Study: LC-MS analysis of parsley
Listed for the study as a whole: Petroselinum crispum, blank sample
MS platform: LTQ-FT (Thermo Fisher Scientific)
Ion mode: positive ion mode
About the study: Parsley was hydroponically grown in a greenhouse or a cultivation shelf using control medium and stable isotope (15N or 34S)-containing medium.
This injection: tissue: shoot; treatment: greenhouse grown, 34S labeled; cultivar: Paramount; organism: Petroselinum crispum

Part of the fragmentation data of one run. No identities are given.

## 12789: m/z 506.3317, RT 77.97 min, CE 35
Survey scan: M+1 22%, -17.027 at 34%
MZ | Intensity
489.575 | 71
488.440 | 100
478.943 | 25
471.106 | 38
470.274 | 13
463.325 | 13
460.738 | 46
410.828 | 38
360.282 | 20
354.297 | 23
327.371 | 20
324.131 | 21
309.365 | 14
308.233 | 17
301.204 | 34
299.068 | 20
284.159 | 19
256.263 | 37

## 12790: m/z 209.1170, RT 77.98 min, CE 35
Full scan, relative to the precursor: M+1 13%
MZ | Intensity
195.044 | 71
193.970 | 9
182.025 | 51
181.209 | 14
179.064 | 11
178.097 | 15
177.090 | 3
169.057 | 100
168.062 | 39
162.995 | 5
150.119 | 5
122.115 | 4

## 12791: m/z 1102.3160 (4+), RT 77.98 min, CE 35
MZ | Intensity
1678.325 | 15
1370.546 | 100
1369.332 | 24
1348.502 | 13
1326.892 | 36
1325.336 | 32
1322.597 | 24
1267.914 | 16
1165.496 | 11
1156.873 | 45
1084.448 | 27
894.241 | 17
820.532 | 23
810.374 | 11
613.329 | 11
569.720 | 11
454.985 | 12
360.255 | 14

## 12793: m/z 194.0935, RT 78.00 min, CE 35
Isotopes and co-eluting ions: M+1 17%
MZ | Intensity
178.957 | 100
177.106 | 7
175.120 | 3
164.959 | 72
163.054 | 100
162.021 | 37
160.972 | 28
151.028 | 5
146.944 | 36
144.061 | 15
133.999 | 17
132.980 | 43
132.083 | 6
131.016 | 9
129.988 | 6
118.937 | 4
116.062 | 11
101.950 | 5

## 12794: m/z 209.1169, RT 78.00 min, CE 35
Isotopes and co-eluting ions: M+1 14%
MZ | Intensity
195.037 | 70
194.041 | 7
182.120 | 52
181.003 | 13
179.098 | 9
178.083 | 17
177.018 | 4
168.978 | 100
168.012 | 43
163.044 | 5
152.049 | 3
121.884 | 4

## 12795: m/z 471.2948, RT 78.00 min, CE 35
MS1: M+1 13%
MZ | Intensity
453.249 | 28
435.375 | 17
430.215 | 8
417.271 | 29
361.165 | 8
343.176 | 7
325.213 | 17
309.279 | 100
307.115 | 10
289.219 | 6
277.140 | 9
271.319 | 8
235.273 | 14
219.109 | 8
217.174 | 29
215.040 | 6
201.059 | 8
161.007 | 6

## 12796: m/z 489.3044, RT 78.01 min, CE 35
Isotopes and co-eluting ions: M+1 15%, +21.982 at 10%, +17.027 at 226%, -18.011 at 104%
MZ | Intensity
471.244 | 39
338.934 | 3
325.201 | 100
307.360 | 15
289.262 | 7
280.921 | 4
269.163 | 4
251.218 | 15
236.066 | 3
233.259 | 13
221.119 | 6
215.143 | 19
146.963 | 11

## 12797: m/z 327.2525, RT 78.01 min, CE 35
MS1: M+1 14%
MZ | Intensity
309.169 | 100
299.321 | 3
291.171 | 4
253.172 | 4
251.042 | 11
249.155 | 7
235.214 | 31
227.175 | 5
217.151 | 17
213.109 | 4
132.973 | 4
128.983 | 3

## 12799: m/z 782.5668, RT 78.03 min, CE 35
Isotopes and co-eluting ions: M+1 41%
MZ | Intensity
766.767 | 50
765.497 | 9
740.791 | 12
738.446 | 26
652.465 | 15
643.389 | 10
606.527 | 8
600.668 | 19
522.498 | 54
521.428 | 37
520.239 | 71
519.531 | 17
504.677 | 38
503.761 | 43
502.935 | 100
476.227 | 32
440.476 | 22
356.367 | 7

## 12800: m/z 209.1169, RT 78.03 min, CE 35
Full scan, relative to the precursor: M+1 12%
MZ | Intensity
195.087 | 60
194.011 | 12
182.116 | 54
181.165 | 17
179.122 | 7
178.175 | 22
169.038 | 100
168.047 | 38
163.101 | 4
150.001 | 5
121.984 | 4

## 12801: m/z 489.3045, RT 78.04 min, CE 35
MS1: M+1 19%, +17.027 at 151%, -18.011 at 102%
MZ | Intensity
471.299 | 42
453.380 | 6
325.348 | 100
307.288 | 13
280.979 | 4
251.215 | 11
233.165 | 11
221.133 | 5
215.228 | 12
146.994 | 11

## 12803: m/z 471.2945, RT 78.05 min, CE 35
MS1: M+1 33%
MZ | Intensity
453.262 | 35
435.311 | 21
417.326 | 30
399.327 | 7
379.319 | 5
361.312 | 8
343.321 | 9
325.369 | 11
319.360 | 4
309.378 | 100
307.253 | 8
301.307 | 5
259.213 | 5
235.194 | 15
229.028 | 4
219.079 | 4
217.197 | 24
175.111 | 4

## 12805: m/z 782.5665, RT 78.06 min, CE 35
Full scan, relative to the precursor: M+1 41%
MZ | Intensity
766.409 | 21
756.586 | 23
752.618 | 8
725.276 | 12
707.084 | 14
668.599 | 9
655.188 | 19
652.163 | 22
630.592 | 10
601.563 | 9
522.483 | 31
521.488 | 17
516.437 | 11
504.354 | 52
503.352 | 74
502.356 | 100
470.869 | 15
403.316 | 7

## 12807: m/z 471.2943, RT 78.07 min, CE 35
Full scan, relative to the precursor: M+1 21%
MZ | Intensity
453.278 | 31
435.387 | 25
417.339 | 19
361.310 | 8
343.292 | 16
325.171 | 14
309.350 | 100
307.294 | 6
301.343 | 5
277.244 | 6
265.244 | 5
245.268 | 4
241.239 | 6
235.228 | 18
218.048 | 5
217.205 | 19
215.253 | 5
147.039 | 5

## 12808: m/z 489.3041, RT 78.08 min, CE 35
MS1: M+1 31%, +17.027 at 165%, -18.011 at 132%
MZ | Intensity
471.414 | 44
457.447 | 3
443.172 | 4
359.344 | 3
325.221 | 100
307.234 | 28
299.106 | 3
288.754 | 8
253.193 | 3
251.080 | 24
233.233 | 19
221.282 | 7
215.187 | 24
160.881 | 4
159.140 | 4
151.178 | 3
147.056 | 11

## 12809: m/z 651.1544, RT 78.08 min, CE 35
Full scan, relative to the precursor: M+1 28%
MZ | Intensity
565.196 | 6
519.079 | 66
475.134 | 4
433.126 | 5
271.057 | 100

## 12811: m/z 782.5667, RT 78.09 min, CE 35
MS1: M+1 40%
MZ | Intensity
766.308 | 21
765.391 | 15
748.753 | 10
656.590 | 27
650.568 | 22
643.231 | 16
622.642 | 12
601.702 | 13
599.723 | 12
533.871 | 16
522.312 | 33
521.302 | 52
504.547 | 67
503.364 | 100
460.308 | 18
444.279 | 26
409.308 | 17
331.213 | 11

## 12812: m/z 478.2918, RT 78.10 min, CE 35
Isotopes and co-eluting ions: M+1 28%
MZ | Intensity
460.213 | 3
337.276 | 100

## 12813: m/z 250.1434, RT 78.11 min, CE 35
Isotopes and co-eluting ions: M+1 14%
MZ | Intensity
243.947 | 27
236.119 | 16
233.129 | 100
223.109 | 59
209.118 | 44
208.115 | 18
205.076 | 31
195.057 | 16
191.064 | 20
174.809 | 54
162.980 | 46
161.059 | 17
150.839 | 20
145.003 | 21
137.150 | 20
135.951 | 22
132.995 | 56
123.016 | 82

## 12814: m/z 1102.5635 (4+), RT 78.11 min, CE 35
MZ | Intensity
1851.811 | 100
1734.680 | 28
1371.441 | 37
1370.200 | 65
1289.306 | 50
1074.513 | 40
1057.458 | 25
1034.049 | 37
1032.830 | 27
1029.042 | 36
1027.606 | 55
974.566 | 30
889.381 | 29
813.374 | 57
793.515 | 29
622.791 | 67
502.472 | 24
443.868 | 28

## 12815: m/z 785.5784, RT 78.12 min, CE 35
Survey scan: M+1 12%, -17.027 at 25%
MZ | Intensity
767.330 | 100
741.404 | 40
725.266 | 59
655.499 | 37
622.325 | 23
613.586 | 41
600.408 | 22
559.184 | 22
523.000 | 30
522.055 | 33
504.274 | 76
503.127 | 22
463.424 | 26
457.257 | 21
454.813 | 23
449.147 | 40
319.351 | 39
252.140 | 32

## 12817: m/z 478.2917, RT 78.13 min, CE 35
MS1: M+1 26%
MZ | Intensity
460.246 | 4
337.266 | 100

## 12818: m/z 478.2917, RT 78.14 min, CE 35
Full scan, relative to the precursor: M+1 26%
MZ | Intensity
461.296 | 5
338.340 | 100
337.373 | 15

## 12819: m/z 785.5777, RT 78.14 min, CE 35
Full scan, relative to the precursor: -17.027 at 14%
MZ | Intensity
767.805 | 66
726.144 | 37
725.531 | 66
697.771 | 32
644.440 | 100
636.311 | 53
595.417 | 68
593.135 | 60
581.471 | 29
528.619 | 40
504.354 | 67
503.349 | 64
404.305 | 43
346.904 | 27
337.280 | 29
311.355 | 72
295.212 | 28
270.990 | 36

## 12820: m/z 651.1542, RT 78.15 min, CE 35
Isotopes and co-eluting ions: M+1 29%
MZ | Intensity
565.057 | 7
519.087 | 59
475.060 | 3
433.138 | 5
271.059 | 100

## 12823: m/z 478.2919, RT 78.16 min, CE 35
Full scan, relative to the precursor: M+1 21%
MZ | Intensity
460.260 | 4
337.273 | 100

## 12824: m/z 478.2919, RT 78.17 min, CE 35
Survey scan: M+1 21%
MZ | Intensity
461.291 | 6
338.297 | 100
337.501 | 21

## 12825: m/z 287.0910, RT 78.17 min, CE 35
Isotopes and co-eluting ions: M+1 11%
MZ | Intensity
203.000 | 100
200.984 | 4

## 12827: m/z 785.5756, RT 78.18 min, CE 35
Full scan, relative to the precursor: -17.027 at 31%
MZ | Intensity
767.524 | 81
762.251 | 100
758.441 | 25
748.678 | 28
727.915 | 24
725.589 | 31
655.578 | 43
599.407 | 22
595.475 | 23
586.395 | 21
540.920 | 34
525.046 | 24
523.371 | 21
522.600 | 59
503.692 | 20
364.206 | 20
353.289 | 24
281.004 | 21

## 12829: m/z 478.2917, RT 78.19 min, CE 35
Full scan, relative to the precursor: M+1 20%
MZ | Intensity
461.220 | 6
338.396 | 100
337.457 | 16

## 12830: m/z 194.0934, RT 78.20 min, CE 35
MZ | Intensity
180.029 | 100
179.025 | 12
178.071 | 8
166.078 | 66
165.007 | 16
164.030 | 95
162.989 | 40
162.020 | 30
147.986 | 32
147.063 | 7
144.980 | 16
138.041 | 5
134.991 | 15
133.957 | 42
133.008 | 16
132.021 | 9
130.979 | 8
117.064 | 10

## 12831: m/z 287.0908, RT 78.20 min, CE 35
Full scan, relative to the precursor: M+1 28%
MZ | Intensity
203.040 | 100
202.028 | 5
200.990 | 4

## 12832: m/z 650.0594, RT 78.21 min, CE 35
MZ | Intensity
632.276 | 39
631.449 | 100
627.901 | 22
619.483 | 63
613.385 | 24
596.335 | 20
516.424 | 35
502.449 | 36
473.448 | 44
470.375 | 19
455.277 | 92
451.337 | 19
435.270 | 60
397.192 | 29
363.360 | 19
333.093 | 22
327.036 | 19
184.008 | 22

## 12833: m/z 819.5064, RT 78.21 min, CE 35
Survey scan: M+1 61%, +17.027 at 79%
MZ | Intensity
801.396 | 49
783.366 | 14
765.263 | 11
759.141 | 7
747.280 | 16
591.479 | 100
590.824 | 14
573.503 | 32
563.342 | 21
541.315 | 23
509.104 | 4
467.255 | 4
453.140 | 5
351.178 | 5
335.360 | 17
317.187 | 5
313.233 | 32
261.221 | 14

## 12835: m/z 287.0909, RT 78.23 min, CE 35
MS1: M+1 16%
MZ | Intensity
203.003 | 100
202.081 | 5
200.979 | 3

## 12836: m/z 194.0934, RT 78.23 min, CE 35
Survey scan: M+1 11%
MZ | Intensity
180.073 | 93
178.026 | 8
176.141 | 4
165.993 | 69
165.005 | 18
164.049 | 100
163.009 | 43
162.020 | 30
147.943 | 33
146.910 | 9
145.087 | 16
138.070 | 5
135.056 | 17
133.994 | 45
133.016 | 15
132.009 | 10
130.938 | 10
117.007 | 11

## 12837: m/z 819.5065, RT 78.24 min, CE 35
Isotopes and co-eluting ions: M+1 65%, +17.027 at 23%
MZ | Intensity
801.525 | 60
800.882 | 14
783.468 | 23
765.449 | 11
747.541 | 4
720.914 | 5
593.551 | 11
591.433 | 100
590.665 | 10
573.584 | 19
563.260 | 10
541.272 | 24
527.363 | 8
489.273 | 6
467.243 | 5
335.242 | 29
313.341 | 16
261.274 | 5

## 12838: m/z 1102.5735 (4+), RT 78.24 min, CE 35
MZ | Intensity
1734.721 | 100
1424.951 | 71
1376.330 | 80
1327.701 | 36
1312.496 | 70
1301.714 | 48
1228.905 | 38
1199.938 | 58
1178.362 | 57
1177.718 | 35
1150.647 | 59
1069.084 | 44
1064.799 | 41
1063.999 | 47
1062.778 | 51
1062.051 | 50
1039.610 | 36
1038.823 | 43

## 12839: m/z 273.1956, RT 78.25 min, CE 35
MZ | Intensity
256.141 | 36
254.957 | 3
241.232 | 4
160.913 | 60
143.998 | 100

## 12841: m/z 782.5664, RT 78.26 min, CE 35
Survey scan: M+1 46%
MZ | Intensity
741.664 | 3
620.562 | 4
599.301 | 9
520.411 | 56
502.453 | 100
447.141 | 4
443.410 | 7

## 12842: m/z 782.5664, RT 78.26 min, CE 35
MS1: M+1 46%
MZ | Intensity
765.407 | 3
599.690 | 9
551.039 | 7
521.476 | 25
520.454 | 79
503.431 | 36
502.467 | 100
355.044 | 4
251.202 | 4

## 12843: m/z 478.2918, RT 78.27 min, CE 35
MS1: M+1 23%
MZ | Intensity
462.330 | 7
339.357 | 100
337.259 | 35

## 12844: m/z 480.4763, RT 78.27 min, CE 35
MZ | Intensity
462.191 | 6
339.316 | 100
338.297 | 20
337.269 | 24

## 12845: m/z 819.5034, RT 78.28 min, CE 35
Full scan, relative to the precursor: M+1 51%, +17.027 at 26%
MZ | Intensity
801.388 | 77
783.335 | 13
765.460 | 8
747.457 | 10
593.333 | 13
591.440 | 100
590.823 | 27
575.522 | 7
573.347 | 23
563.357 | 15
541.342 | 22
539.202 | 5
435.343 | 7
409.342 | 5
369.335 | 5
335.244 | 27
313.336 | 39
261.313 | 14

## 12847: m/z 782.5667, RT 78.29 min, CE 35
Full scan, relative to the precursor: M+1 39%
MZ | Intensity
599.494 | 21
530.341 | 3
521.060 | 4
520.376 | 59
502.443 | 100
491.820 | 4
347.174 | 4
341.128 | 3
279.193 | 5
241.207 | 3

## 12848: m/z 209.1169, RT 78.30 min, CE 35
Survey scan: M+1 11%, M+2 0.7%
MZ | Intensity
194.045 | 100
181.025 | 10
177.023 | 7
167.984 | 37

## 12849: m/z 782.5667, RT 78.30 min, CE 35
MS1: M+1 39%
MZ | Intensity
765.589 | 4
722.681 | 4
695.840 | 7
663.619 | 5
651.593 | 11
599.586 | 14
593.247 | 18
529.149 | 4
521.512 | 7
520.510 | 65
503.548 | 47
502.299 | 100
443.150 | 3
378.223 | 7
336.972 | 8
271.081 | 3

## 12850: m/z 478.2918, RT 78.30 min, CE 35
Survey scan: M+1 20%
MZ | Intensity
462.364 | 6
339.326 | 100
338.389 | 33
337.305 | 30

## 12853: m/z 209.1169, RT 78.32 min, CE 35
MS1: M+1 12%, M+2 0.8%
MZ | Intensity
194.033 | 100
181.132 | 11
177.076 | 7
167.985 | 40

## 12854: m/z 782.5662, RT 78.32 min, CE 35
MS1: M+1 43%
MZ | Intensity
620.309 | 6
599.458 | 23
529.441 | 3
520.388 | 49
502.487 | 100
348.333 | 5
312.766 | 3

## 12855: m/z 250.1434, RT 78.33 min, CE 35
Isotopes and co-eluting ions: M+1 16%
MZ | Intensity
238.046 | 28
235.119 | 53
232.139 | 100
229.019 | 62
222.210 | 7
220.126 | 14
218.012 | 23
214.215 | 7
205.853 | 19
205.060 | 7
204.061 | 56
190.205 | 8
188.230 | 9
180.201 | 45
174.065 | 28
135.979 | 17
120.861 | 15

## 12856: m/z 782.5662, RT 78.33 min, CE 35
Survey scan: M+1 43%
MZ | Intensity
764.249 | 5
651.140 | 4
621.686 | 11
599.653 | 17
573.487 | 3
521.479 | 17
520.416 | 78
503.357 | 11
502.362 | 100
456.340 | 4
446.121 | 4
445.372 | 3
407.215 | 3
336.313 | 4

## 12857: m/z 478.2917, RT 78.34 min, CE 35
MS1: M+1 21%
MZ | Intensity
462.300 | 6
339.274 | 100
337.333 | 28

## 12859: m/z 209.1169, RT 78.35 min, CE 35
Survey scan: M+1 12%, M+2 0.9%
MZ | Intensity
194.039 | 100
181.107 | 12
177.051 | 7
167.989 | 37

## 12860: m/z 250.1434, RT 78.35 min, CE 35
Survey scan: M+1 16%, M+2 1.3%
MZ | Intensity
242.731 | 24
236.898 | 14
235.180 | 48
234.100 | 16
233.071 | 29
232.137 | 23
229.748 | 100
228.833 | 65
222.231 | 52
220.056 | 23
219.097 | 42
218.085 | 36
205.164 | 9
177.871 | 17
174.155 | 38
172.089 | 31
147.993 | 18
135.979 | 55

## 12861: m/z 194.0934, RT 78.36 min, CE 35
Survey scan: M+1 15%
MZ | Intensity
179.038 | 100
177.030 | 7
175.044 | 3
164.953 | 69
163.012 | 100
162.014 | 28
161.075 | 29
151.000 | 4
146.949 | 33
143.950 | 16
134.084 | 17
133.002 | 43
131.978 | 5
130.990 | 8
129.954 | 6
115.976 | 11
102.006 | 4

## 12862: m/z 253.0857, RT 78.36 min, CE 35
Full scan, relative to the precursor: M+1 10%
MZ | Intensity
253.089 | 51
239.183 | 4
238.074 | 19
235.186 | 9
225.179 | 13
223.863 | 3
207.076 | 6
197.223 | 10
184.898 | 4
179.055 | 4
151.950 | 6
150.954 | 100
129.011 | 10

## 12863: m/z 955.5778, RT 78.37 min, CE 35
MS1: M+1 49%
MZ | Intensity
937.270 | 8
923.846 | 4
911.127 | 5
834.323 | 4
821.256 | 3
793.191 | 5
790.888 | 4
633.203 | 4
583.905 | 4
499.355 | 3
478.283 | 100
437.336 | 9

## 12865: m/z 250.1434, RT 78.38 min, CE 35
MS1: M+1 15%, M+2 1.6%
MZ | Intensity
245.882 | 39
242.174 | 50
238.264 | 15
235.170 | 23
233.795 | 13
232.039 | 88
229.773 | 32
229.150 | 100
218.997 | 12
214.167 | 9
208.002 | 7
204.155 | 25
190.110 | 10
189.205 | 9
180.062 | 57
173.848 | 13
144.095 | 17
136.011 | 51

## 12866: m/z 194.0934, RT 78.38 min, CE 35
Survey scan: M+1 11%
MZ | Intensity
178.992 | 100
177.124 | 6
175.103 | 4
164.976 | 70
163.108 | 98
161.985 | 31
161.025 | 26
151.030 | 4
147.013 | 33
144.052 | 15
134.004 | 18
132.962 | 44
132.162 | 7
130.980 | 8
129.918 | 7
118.975 | 4
116.035 | 11
102.004 | 4

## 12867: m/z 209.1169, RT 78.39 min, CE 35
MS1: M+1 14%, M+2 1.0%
MZ | Intensity
195.039 | 69
194.175 | 12
182.104 | 51
181.066 | 19
180.089 | 3
179.168 | 10
177.999 | 19
177.157 | 6
169.126 | 100
168.026 | 47
163.096 | 6
150.074 | 7

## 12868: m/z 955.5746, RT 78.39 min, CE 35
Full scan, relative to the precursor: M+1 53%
MZ | Intensity
923.702 | 4
923.038 | 3
911.181 | 8
866.387 | 6
852.032 | 6
825.588 | 13
814.266 | 7
793.423 | 18
727.787 | 5
478.184 | 100
337.405 | 59

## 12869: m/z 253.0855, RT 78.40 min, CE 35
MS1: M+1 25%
MZ | Intensity
239.116 | 3
238.042 | 15
235.203 | 12
225.058 | 9
197.013 | 3
179.212 | 4
151.970 | 5
150.982 | 100
128.913 | 10

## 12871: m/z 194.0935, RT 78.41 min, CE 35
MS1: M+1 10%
MZ | Intensity
179.009 | 100
177.087 | 5
175.077 | 3
164.975 | 64
163.037 | 95
162.002 | 32
160.991 | 25
151.041 | 3
146.986 | 31
143.980 | 15
134.026 | 17
132.979 | 42
132.102 | 6
130.988 | 8
129.938 | 6
118.958 | 3
115.998 | 11
102.031 | 4

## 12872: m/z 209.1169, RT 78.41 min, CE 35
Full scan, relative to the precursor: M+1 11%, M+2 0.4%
MZ | Intensity
195.081 | 100
194.015 | 16
182.115 | 13
181.115 | 11
178.050 | 9
177.138 | 3
169.107 | 42
168.013 | 29

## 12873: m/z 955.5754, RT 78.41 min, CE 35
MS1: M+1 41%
MZ | Intensity
938.599 | 4
911.179 | 7
882.752 | 4
881.339 | 12
813.735 | 6
793.180 | 4
765.821 | 8
729.471 | 6
689.683 | 6
677.362 | 5
635.621 | 5
626.243 | 5
623.143 | 11
529.224 | 4
478.175 | 100
365.230 | 4
337.336 | 72
313.141 | 6

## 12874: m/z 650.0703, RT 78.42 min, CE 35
MZ | Intensity
638.294 | 23
632.128 | 47
631.243 | 80
619.740 | 23
618.893 | 100
599.476 | 34
575.931 | 38
549.569 | 25
541.761 | 22
515.940 | 35
503.373 | 72
502.320 | 65
487.443 | 44
478.980 | 30
473.142 | 52
456.472 | 30
455.296 | 82
435.214 | 22

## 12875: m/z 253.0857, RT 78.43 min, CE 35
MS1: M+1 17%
MZ | Intensity
238.076 | 16
235.139 | 6
225.150 | 14
197.139 | 5
167.055 | 5
151.982 | 5
150.953 | 100
129.002 | 12

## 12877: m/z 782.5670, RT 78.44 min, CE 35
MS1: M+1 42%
MZ | Intensity
740.202 | 11
728.588 | 12
717.501 | 26
659.242 | 11
655.382 | 39
652.304 | 39
601.480 | 39
600.532 | 14
575.742 | 12
570.735 | 25
522.341 | 62
521.478 | 98
520.304 | 30
504.465 | 100
503.353 | 86
502.313 | 44
419.429 | 13
292.945 | 12

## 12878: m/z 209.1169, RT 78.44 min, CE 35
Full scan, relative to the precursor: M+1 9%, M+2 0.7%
MZ | Intensity
195.070 | 69
194.184 | 12
182.056 | 49
181.021 | 17
180.109 | 3
179.051 | 8
178.084 | 19
169.087 | 100
168.005 | 38
163.093 | 7
150.119 | 6
122.063 | 5

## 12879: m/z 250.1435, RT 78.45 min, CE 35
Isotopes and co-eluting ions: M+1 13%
MZ | Intensity
239.143 | 30
236.146 | 34
234.280 | 24
233.046 | 100
223.065 | 10
209.168 | 36
207.081 | 20
205.039 | 56
191.169 | 31
175.157 | 38
172.814 | 24
167.074 | 25
162.976 | 35
150.977 | 21
145.174 | 11
137.042 | 10
122.977 | 18
117.020 | 20

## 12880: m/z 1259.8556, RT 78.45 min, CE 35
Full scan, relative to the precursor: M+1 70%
MZ | Intensity
1215.696 | 36
1213.239 | 19
1195.792 | 100
1129.091 | 26
1107.123 | 26
1097.210 | 31
721.473 | 35
567.174 | 35

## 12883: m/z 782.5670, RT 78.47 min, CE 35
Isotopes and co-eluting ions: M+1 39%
MZ | Intensity
767.047 | 10
727.455 | 8
725.740 | 12
723.293 | 10
696.126 | 13
643.608 | 14
600.228 | 16
599.535 | 8
541.055 | 17
522.455 | 26
521.420 | 100
520.258 | 69
503.506 | 32
502.497 | 48
492.333 | 9
469.319 | 11
394.203 | 11
390.252 | 29

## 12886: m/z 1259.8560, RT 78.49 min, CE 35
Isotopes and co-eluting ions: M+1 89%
MZ | Intensity
1163.623 | 92
1083.795 | 81
745.237 | 42
609.333 | 100
